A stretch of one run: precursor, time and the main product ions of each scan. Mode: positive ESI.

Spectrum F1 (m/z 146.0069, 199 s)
peak_mz,Relative intensity
69.9752,0.065
70.9559,0.056
71.9283,0.064
71.9588,0.050
72.9168,0.078
72.9369,0.254
76.9981,0.069
86.0055,0.217
86.9928,0.410
88.9642,0.119
90.9470,0.254
92.9503,0.082
95.0086,1.000
95.1263,0.047
95.9979,0.822
100.9425,0.126
104.0108,0.152
107.9893,0.062
108.0104,0.100
108.9581,0.108
116.0078,0.078
116.9096,0.255
116.9802,0.052
119.9317,0.057
124.9861,0.056
126.9660,0.047
134.9206,0.402
136.9238,0.119

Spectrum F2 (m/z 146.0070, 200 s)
peak_mz,Relative intensity
70.9593,0.402
71.9627,0.107
72.9339,0.198
76.9991,0.362
86.0050,0.165
86.9936,1.000
88.9688,0.305
88.9899,0.083
90.9474,0.386
94.9842,0.160
95.0084,0.465
95.9990,0.848
99.0052,0.107
104.0144,0.515
107.9961,0.149
108.9595,0.130
116.0054,0.299
116.9089,0.115
117.9680,0.074
118.0039,0.180
118.8903,0.101
118.9939,0.110
123.9904,0.261
124.9918,0.119
134.9172,0.521
135.9211,0.252
136.9165,0.239
137.9278,0.074

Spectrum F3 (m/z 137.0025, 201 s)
peak_mz,Relative intensity
76.9818,0.036
76.9987,0.100
77.9875,0.235
86.0026,0.361
86.9934,0.498
87.9274,0.021
88.9519,0.025
89.0839,0.024
90.0639,0.023
94.9774,0.026
95.0090,1.000
95.9986,0.938
96.9995,0.107
100.9806,0.064
101.9976,0.054
104.0153,0.245
105.0130,0.059
107.0002,0.041
108.9573,0.021
116.0065,0.242
120.9630,0.028
125.0085,0.105
134.9378,0.021

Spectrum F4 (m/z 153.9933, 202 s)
peak_mz,Relative intensity
70.9558,0.122
79.0203,1.000
90.9461,0.050
97.0035,0.165
101.0114,0.276
102.0118,0.160
105.9204,0.081
109.0100,0.176
110.0102,0.213
115.9797,0.149
118.0135,0.137
118.9070,0.072
120.9401,0.119
122.9648,0.085
126.9657,0.139
134.9241,0.223
136.9343,0.087
140.9781,0.199
141.9828,0.071
143.9849,0.113

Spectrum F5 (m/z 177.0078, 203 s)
peak_mz,Relative intensity
76.9970,0.035
77.9859,0.046
78.9879,0.033
86.0033,0.317
87.0004,0.141
87.9951,0.049
91.0559,0.028
95.0086,1.000
96.0058,0.317
97.0023,0.101
104.0139,0.492
105.0126,0.083
106.0107,0.032
106.9978,0.021
107.9903,0.024
108.9944,0.054
116.0058,0.241
117.0045,0.107
118.0021,0.058
118.9461,0.030
118.9942,0.021
125.0094,0.115
126.0095,0.044
127.0077,0.022
146.0073,0.045
147.0043,0.051

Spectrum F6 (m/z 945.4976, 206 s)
peak_mz,Relative intensity
109.0993,0.341
133.1008,0.136
145.1001,0.143
147.1174,0.270
161.0957,0.151
173.1320,0.148
185.1324,0.235
187.1448,0.155
211.1468,0.193
217.1255,0.256
225.1676,0.277
241.1939,0.147
243.1813,0.136
251.1821,0.248
257.1907,0.250
269.1925,0.931
270.1970,0.204
285.1889,0.207
287.2016,0.752
288.2007,0.155
305.2115,1.000
306.2144,0.173
307.2238,0.147
315.2005,0.263
333.2055,0.301
437.2281,0.138
455.2462,0.149
473.2553,0.368

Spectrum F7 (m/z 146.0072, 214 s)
peak_mz,Relative intensity
71.9301,0.065
72.9906,0.054
74.9528,0.056
74.9741,0.061
77.9882,0.421
78.9943,0.092
79.0179,0.082
86.0041,0.482
86.9928,0.690
88.9646,0.088
90.9490,0.138
92.9468,0.058
95.0087,1.000
95.9969,0.441
96.8546,0.064
100.9428,0.151
104.0146,0.626
106.9799,0.114
111.0001,0.099
118.9515,0.097
125.0080,0.068
129.9748,0.099
130.0347,0.057
134.9198,0.088
135.9209,0.093
136.9658,0.067
138.9513,0.055
142.9473,0.088

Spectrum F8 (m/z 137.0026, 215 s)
peak_mz,Relative intensity
74.0047,0.027
74.9776,0.029
76.9951,0.031
77.9850,0.252
78.9946,0.034
86.0034,0.330
86.9929,0.597
87.9294,0.027
87.9980,0.031
90.9453,0.034
95.0091,1.000
95.0681,0.022
95.9987,0.523
97.0045,0.137
97.9961,0.030
98.9833,0.027
99.0048,0.072
100.0011,0.029
102.9527,0.065
104.0138,0.570
107.0024,0.045
107.9923,0.024
116.0063,0.118
116.9095,0.029
116.9741,0.051
116.9936,0.027
120.0461,0.039
125.0109,0.059

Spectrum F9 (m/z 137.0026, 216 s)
peak_mz,Relative intensity
71.0064,0.029
74.9743,0.021
76.9966,0.050
77.9870,0.190
86.0031,0.273
86.9930,0.732
87.9304,0.093
87.9974,0.086
88.9878,0.034
93.8791,0.056
95.0084,1.000
95.1218,0.026
95.9997,0.886
97.0008,0.046
99.0081,0.040
99.9876,0.029
100.9843,0.030
104.0147,0.570
105.0026,0.040
107.0162,0.027
107.9890,0.025
108.0114,0.040
109.0222,0.040
116.0044,0.183
116.9953,0.090
120.0013,0.033
125.0091,0.026

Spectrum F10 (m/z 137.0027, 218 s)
peak_mz,Relative intensity
70.9545,0.032
73.9594,0.048
74.0689,0.020
76.9992,0.082
77.9869,0.228
86.0030,0.282
86.9927,0.768
87.9294,0.052
87.9857,0.043
88.9797,0.029
89.0526,0.024
95.0096,1.000
95.9985,0.760
100.0010,0.100
100.9362,0.043
102.9535,0.037
104.0143,0.564
107.9879,0.038
116.0052,0.333
116.0894,0.068
116.9949,0.112
118.9705,0.044
118.9921,0.023
120.9534,0.025
125.0134,0.079

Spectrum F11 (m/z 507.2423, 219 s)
peak_mz,Relative intensity
79.0213,0.101
95.0843,0.069
105.0305,0.119
105.0722,0.128
109.0993,0.137
135.0839,0.263
145.1031,0.177
149.0964,0.074
157.1012,0.089
161.0945,0.139
169.0972,0.073
183.1142,0.090
185.1326,1.000
186.1382,0.202
191.1420,0.075
203.1440,0.218
215.1819,0.080
225.1653,0.163
231.1396,0.130
243.1759,0.895
257.1888,0.089
261.1878,0.298
262.1856,0.135
271.1716,0.204
275.1987,0.134
289.1836,0.209
405.1596,0.099
411.2249,0.088

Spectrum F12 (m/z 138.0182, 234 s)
peak_mz,Relative intensity
70.9981,0.273
77.9858,0.201
79.0189,0.195
80.0116,0.099
86.0018,0.127
86.9951,0.233
87.9208,0.081
87.9962,0.179
88.9369,0.209
91.8679,0.298
91.9765,0.183
92.9917,0.171
95.0096,1.000
95.9976,0.825
96.0652,0.095
97.0051,0.146
100.0027,0.198
100.9831,0.093
102.9558,0.194
104.0019,0.215
104.0149,0.254
105.0136,0.528
108.9959,0.187
115.9393,0.147
116.0062,0.257
117.0054,0.175
117.9979,0.201
118.9506,0.149

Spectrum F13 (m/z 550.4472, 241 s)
peak_mz,Relative intensity
105.0698,0.073
117.0702,0.066
128.0667,0.086
131.0864,0.073
141.0690,0.055
143.0854,0.223
144.0897,0.056
145.0645,0.073
145.0995,0.083
154.0794,0.088
159.1158,0.130
161.0963,0.070
169.1010,0.614
170.1040,0.063
171.0802,0.130
186.1262,0.091
187.1136,0.268
188.1151,0.057
197.0967,0.101
203.1081,0.096
215.1076,0.202
229.1226,0.118
246.1490,0.065
247.1326,0.091
264.1597,0.242
265.1608,0.082
282.1709,0.433
550.4478,1.000

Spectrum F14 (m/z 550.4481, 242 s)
peak_mz,Relative intensity
105.0703,0.082
128.0618,0.062
131.0846,0.083
143.0858,0.310
145.0647,0.078
145.1006,0.089
147.0815,0.067
154.0763,0.083
158.0971,0.081
159.1162,0.227
161.0945,0.103
169.1014,0.620
170.1065,0.111
171.0798,0.167
179.0856,0.074
187.1117,0.376
189.0915,0.103
197.0969,0.095
203.1074,0.116
214.1206,0.071
215.1066,0.212
229.1243,0.102
246.1528,0.063
247.1356,0.090
264.1599,0.385
282.1705,0.409
283.1746,0.085
550.4484,1.000

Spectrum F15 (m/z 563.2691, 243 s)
peak_mz,Relative intensity
79.0219,0.127
105.0340,0.375
109.1005,0.127
119.0869,0.165
121.1010,0.129
133.1014,0.205
147.1161,0.253
157.1018,0.165
159.1170,0.259
171.1207,0.209
173.1329,0.123
189.1277,0.151
197.1327,0.683
199.1509,0.162
211.1493,0.296
215.1405,0.172
225.1638,0.130
243.1390,0.150
243.2106,0.230
253.1952,0.979
254.1988,0.149
271.2062,1.000
272.2120,0.156
289.2162,0.239
299.2011,0.703
300.1973,0.120
317.2127,0.700
318.2162,0.206

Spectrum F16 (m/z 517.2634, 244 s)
peak_mz,Relative intensity
81.0713,0.105
93.0697,0.172
105.0331,0.438
109.1019,0.187
119.0837,0.203
121.1039,0.109
143.0862,0.146
147.1185,0.225
149.0975,0.101
155.0823,0.145
161.1307,0.202
171.1153,0.093
173.1310,0.147
183.1168,0.101
185.1332,0.179
197.1326,0.475
199.1519,0.214
211.1491,0.113
213.1702,0.164
243.1388,0.355
253.1983,0.765
254.1977,0.154
271.2062,1.000
289.2201,0.163
299.2024,0.486
317.2098,0.422
318.2139,0.101
439.1938,0.102

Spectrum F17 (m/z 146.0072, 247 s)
peak_mz,Relative intensity
69.9491,0.084
72.9340,0.055
73.9325,0.115
74.9745,0.082
77.9835,0.215
86.0049,0.267
86.9476,0.050
86.9921,0.396
87.9038,0.071
87.9442,0.193
88.9135,0.064
88.9365,0.098
88.9503,0.094
90.9477,0.302
95.0091,1.000
95.9980,0.132
98.9994,0.143
102.9482,0.081
106.9240,0.068
116.0032,0.226
116.1070,0.137
116.9112,0.119
118.9679,0.135
121.9650,0.053
122.9917,0.068
124.9789,0.085
134.9200,0.179
135.9205,0.068

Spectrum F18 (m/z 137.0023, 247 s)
peak_mz,Relative intensity
76.9889,0.085
81.8831,0.079
86.0060,0.269
86.9927,0.568
87.0830,0.032
87.9252,0.076
90.9486,0.070
94.9738,0.039
95.0086,0.390
95.9983,1.000
104.0131,0.587
104.1069,0.105
116.9659,0.071
120.0825,0.058
120.9632,0.052

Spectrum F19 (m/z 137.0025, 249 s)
peak_mz,Relative intensity
77.9879,0.202
86.0031,0.224
86.9916,0.682
87.9355,0.171
95.0085,1.000
95.9987,0.387
101.9984,0.070
104.0007,0.118
104.0147,0.269
108.9564,0.083

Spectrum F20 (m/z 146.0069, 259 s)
peak_mz,Relative intensity
72.9373,0.206
74.9172,0.173
76.9981,0.182
86.0032,0.169
86.9742,0.227
86.9916,1.000
88.9130,0.145
89.9426,0.176
90.9452,0.154
91.0549,0.154
95.0115,0.892
95.0527,0.202
104.0086,0.343
114.9118,0.104
116.0073,0.465
118.0523,0.142
134.9184,0.173
138.9750,0.458
139.9473,0.245

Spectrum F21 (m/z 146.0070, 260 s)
peak_mz,Relative intensity
70.9499,0.438
72.9372,0.264
78.0139,0.476
86.0031,0.691
86.9952,0.823
87.9038,0.681
88.0015,0.472
90.9514,0.399
95.0067,1.000
96.0085,0.729
104.0164,0.583
106.9088,0.326
106.9890,0.625
116.9110,0.924
125.0135,0.413
134.9202,0.910
137.9273,0.441

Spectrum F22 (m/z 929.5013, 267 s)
peak_mz,Relative intensity
105.0336,0.309
109.1016,0.256
159.1171,0.149
171.1167,0.151
173.1327,0.338
185.1329,0.360
199.1472,0.110
217.1253,0.173
227.1794,0.121
239.1804,0.135
251.1809,0.199
253.1942,0.399
269.1907,0.785
270.1948,0.126
271.2054,0.441
275.2019,0.146
287.2023,0.504
297.1848,0.249
299.2012,0.378
305.2120,1.000
306.2132,0.135
315.1957,0.495
317.2093,0.187
323.2219,0.127
333.2068,0.199
409.2444,0.120
437.2348,0.120
473.2590,0.129

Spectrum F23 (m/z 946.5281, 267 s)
peak_mz,Relative intensity
105.0318,0.183
109.1027,0.203
135.0799,0.272
159.1160,0.193
163.1107,0.163
173.1312,0.280
185.1323,0.214
189.1307,0.169
197.1339,0.266
199.1478,0.164
227.1820,0.166
251.1800,0.153
253.1953,0.568
269.1903,0.730
270.1935,0.167
271.2082,0.699
272.2088,0.185
275.1999,0.211
287.2015,0.588
299.2010,0.629
305.2115,1.000
306.2212,0.154
315.1964,0.345
317.2099,0.224
333.2068,0.402
334.2134,0.237
455.2434,0.183
473.2535,0.329

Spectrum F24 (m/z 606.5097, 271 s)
peak_mz,Relative intensity
117.0702,0.060
131.0850,0.066
133.1077,0.045
143.0860,0.158
145.1020,0.124
154.0780,0.075
159.1159,0.104
161.0987,0.067
169.1007,0.428
170.1062,0.068
171.0807,0.120
171.1138,0.043
173.0930,0.047
179.0863,0.061
187.1118,0.198
188.1157,0.047
189.0907,0.040
197.0976,0.100
203.1061,0.045
215.1074,0.231
229.1216,0.074
233.1154,0.042
246.1492,0.065
247.1344,0.108
264.1587,0.257
282.1742,0.293
283.1758,0.047
606.5126,1.000

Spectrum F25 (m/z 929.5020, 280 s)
peak_mz,Relative intensity
105.0350,0.130
109.0998,0.101
133.0997,0.098
135.0809,0.099
159.1179,0.112
171.1154,0.191
173.1324,0.551
183.1171,0.140
185.1322,0.408
197.1322,0.119
217.1213,0.149
227.1799,0.160
231.1378,0.144
241.1956,0.116
251.1793,0.183
253.1951,0.116
269.1904,1.000
270.1943,0.229
271.2051,0.183
287.2010,0.374
297.1865,0.118
299.2002,0.228
305.2116,0.579
306.2148,0.142
315.1947,0.323
316.2022,0.108
333.2061,0.187
473.2568,0.172

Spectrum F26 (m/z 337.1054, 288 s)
peak_mz,Relative intensity
133.9740,0.491
152.9985,0.720
163.9470,0.877
234.8902,0.849
237.0549,0.866
246.8863,1.000
296.3349,0.709
308.1483,0.983
308.8753,0.586
310.8686,0.575
314.9091,0.771

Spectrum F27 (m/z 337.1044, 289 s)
peak_mz,Relative intensity
95.0839,0.079
100.0764,0.087
116.9720,0.117
121.9838,0.093
140.9371,0.052
146.9438,0.075
152.9482,0.284
170.9611,0.204
177.1676,0.054
182.1078,0.087
184.8889,0.093
190.9081,0.057
191.1792,0.100
198.9483,0.058
207.8648,0.075
210.0086,0.142
212.9579,0.097
219.0771,0.052
265.9094,0.098
337.1044,1.000

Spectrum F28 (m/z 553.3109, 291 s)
peak_mz,Relative intensity
73.0473,0.024
79.0193,0.034
91.0563,0.025
132.0925,0.021
147.1174,0.024
175.0155,0.063
223.0648,0.033
225.0434,0.064
250.9980,0.022
251.0464,1.000
252.0499,0.132
253.0563,0.039
269.0603,0.030
299.0600,0.046
307.1091,0.401
308.1150,0.069
309.1147,0.021
355.0710,0.020
363.1737,0.911
364.1754,0.084
365.1809,0.023
371.0967,0.039
419.2339,0.578
420.2378,0.107
475.2981,0.249
476.3010,0.053

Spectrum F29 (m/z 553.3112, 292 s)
peak_mz,Relative intensity
79.0217,0.049
127.0766,0.023
147.1153,0.072
150.1246,0.021
163.0343,0.022
175.0122,0.035
223.0631,0.046
227.0326,0.023
251.0477,1.000
252.0522,0.070
297.2040,0.022
299.0570,0.038
300.0632,0.024
302.8010,0.025
307.1116,0.555
308.1118,0.033
356.0837,0.024
363.1736,0.966
364.1761,0.122
371.0978,0.021
416.3198,0.026
419.2341,0.547
420.2355,0.069
421.2395,0.033
475.2372,0.033
475.3012,0.254
475.3574,0.028
476.3006,0.069

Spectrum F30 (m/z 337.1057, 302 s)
peak_mz,Relative intensity
93.0707,0.132
95.0828,0.078
109.0286,0.078
135.1201,0.074
137.1288,0.083
149.0568,0.125
171.0123,0.089
175.1477,0.046
199.0231,0.165
218.8742,0.064
270.9212,0.096
278.9818,0.076
279.8541,0.068
318.8221,0.081
337.1085,1.000

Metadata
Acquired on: Maxis II HD Bruker q-TOF
Run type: standard
Dataset: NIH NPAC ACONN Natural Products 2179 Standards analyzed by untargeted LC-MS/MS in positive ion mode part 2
